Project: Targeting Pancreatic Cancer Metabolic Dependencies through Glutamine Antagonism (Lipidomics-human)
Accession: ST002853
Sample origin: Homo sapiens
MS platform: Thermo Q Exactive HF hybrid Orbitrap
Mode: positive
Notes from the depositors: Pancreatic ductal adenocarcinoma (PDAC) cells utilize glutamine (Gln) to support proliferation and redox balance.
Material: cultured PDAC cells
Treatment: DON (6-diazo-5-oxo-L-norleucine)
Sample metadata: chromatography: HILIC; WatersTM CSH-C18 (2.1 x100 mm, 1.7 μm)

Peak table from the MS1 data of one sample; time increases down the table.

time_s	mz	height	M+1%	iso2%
966	168.0690	2.6e4	-	-
967	74.0721	6.5e4	-	-
967	598.0669	5.7e4	19	-
967	121.5171	2.3e4	-	-
969	143.0109	4.8e4	-	-
969	121.4733	2.4e4	-	-
970	138.9888	3.7e4	-	-
970	236.9524	3.5e4	-	-
972	121.5144	2.7e4	-	-
972	77.7662	2.4e4	-	-
976	212.0405	3.0e4	-	-
977	157.0286	4.6e4	-	-
978	101.9847	5.3e4	-	-
978	188.9234	2.6e4	-	-
978	121.5143	2.5e4	-	-
981	121.5156	2.3e4	-	-
987	164.1283	2.9e4	-	-
987	121.4698	2.5e4	-	-
998	73.0768	6.0e4	-	-
1002	154.9479	3.7e4	-	-
1002	97.9742	3.3e4	-	-
1003	138.9880	3.3e4	-	-
1003	212.0387	3.0e4	-	-
1003	263.9099	2.5e4	-	-
1005	212.9859	1.0e5	-	-
1005	121.5118	2.6e4	-	-
1005	203.9557	2.4e4	-	-
1006	181.0309	5.1e4	-	-
1006	121.4668	2.5e4	-	-
1006	121.5110	2.3e4	-	-
1006	77.7423	2.3e4	-	-
1008	369.2489	7.5e4	19	-
1010	185.6302	2.3e4	-	-
1013	139.0473	3.2e4	-	-
1014	185.1285	1.2e5	-	-
1014	123.0654	2.8e4	-	-
1020	179.1285	8.6e4	16	-
1020	357.2487	5.6e4	23	-
1024	212.1512	3.2e4	-	-
1028	304.0658	5.0e4	-	-
1028	344.0582	4.6e4	-	-
1028	367.1339	3.8e4	-	-
1028	401.0494	2.5e4	-	-
1030	243.1575	4.4e4	21	-
1030	138.9885	3.3e4	-	-
1030	212.0397	3.2e4	-	-
1030	97.9744	3.2e4	-	-
1030	123.0161	2.8e4	-	-
1030	121.5118	2.7e4	-	-
1030	144.9510	2.3e4	-	-
1034	121.4685	2.7e4	-	-
1034	121.5132	2.7e4	-	-
1035	127.1232	2.6e4	-	-
1040	77.7416	2.3e4	-	-
1044	121.5134	2.5e4	-	-
1046	121.4689	2.7e4	-	-
1049	199.0060	2.6e4	-	-
1051	98.0090	2.7e4	-	-
1052	121.5144	2.6e4	-	-
1059	121.4698	2.6e4	-	-
1060	139.0478	3.2e4	-	-
1064	133.0973	1.0e5	-	-
1066	83.0862	8.6e4	-	-
1066	218.9841	3.9e4	-	-
1067	116.0709	1.4e5	5	-
1067	195.9745	8.5e4	-	-
1067	138.9888	3.2e4	-	-
1067	123.0164	2.8e4	-	-
1067	115.0869	2.6e4	-	-
1070	121.5146	2.6e4	-	-
1071	98.0095	3.3e4	-	-
1074	121.4687	2.6e4	-	-
1077	121.5119	2.4e4	-	-
1078	121.4674	2.4e4	-	-
1084	121.5118	2.6e4	-	-
1089	143.0486	3.9e4	-	-
1091	247.9602	3.5e4	-	-
1098	121.4674	2.5e4	-	-
1102	97.9746	3.3e4	-	-
1106	123.5944	6.4e4	-	-
1106	304.9365	5.7e4	-	-
1106	154.9479	4.2e4	-	-
1106	229.9498	2.7e4	-	-
1107	212.0401	3.2e4	-	-
1107	98.0096	3.0e4	-	-
1107	212.1517	2.8e4	-	-
1107	121.5126	2.5e4	-	-
1107	123.0657	2.4e4	-	-
1111	77.7656	2.3e4	-	-
1114	157.9795	2.3e4	-	-
1116	97.9740	2.7e4	-	-
1116	138.9878	2.7e4	-	-
1116	212.0383	2.7e4	-	-
1117	142.0518	3.7e4	-	-
1117	212.1501	3.1e4	-	-
1119	121.4692	2.6e4	-	-
1120	139.0486	2.6e4	-	-
1125	337.8778	2.4e4	-	-
1127	121.4704	2.5e4	-	-
1132	98.0096	3.0e4	-	-
